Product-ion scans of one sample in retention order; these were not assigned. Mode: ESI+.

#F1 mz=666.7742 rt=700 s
132.9848  10, 158.9637  9, 652.1069  9, 666.7686  100

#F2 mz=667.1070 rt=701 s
132.9875  8, 135.0027  6, 538.8870  5, 651.4257  5, 652.0984  9, 667.1028  100

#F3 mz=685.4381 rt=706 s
683.4350  6, 685.4356  100

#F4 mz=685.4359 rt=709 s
685.4363  100

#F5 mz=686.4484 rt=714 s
132.9848  5, 200.1187  3, 216.9228  5, 394.2500  4, 670.7777  3, 683.4375  4, 684.4425  3, 686.4487  100

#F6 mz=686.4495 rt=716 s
132.9880  3, 423.2680  3, 655.7720  3, 670.7773  4, 671.1221  5, 671.4509  4, 686.4473  100

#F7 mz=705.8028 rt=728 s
394.2461  6, 690.1274  8, 690.4608  8, 705.7989  100

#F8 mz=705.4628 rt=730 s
394.2470  5, 510.3225  6, 690.4604  8, 705.4656  100

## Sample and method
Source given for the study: food fermentation metagenome
MS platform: maXis
Preparation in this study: Standard ethanol extraction of foods; C18 reversed-phase UHPLC on Bruker maXis Impact QTOF, positive polarity data-dependent MS/MS.
Study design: Global FoodOmics study of food samples including chocolate, tea, egg, dairy and others from a plate of fermented or ethanol-extracted foods. Runs are different food items analysed by LC-MS/MS, plus solvent blanks and standards. The design is a survey of food types rather than a treatment comparison.
Method: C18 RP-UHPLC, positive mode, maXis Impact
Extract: ethanol
Project: GFOP - Food - Plate6 chocolate tea egg
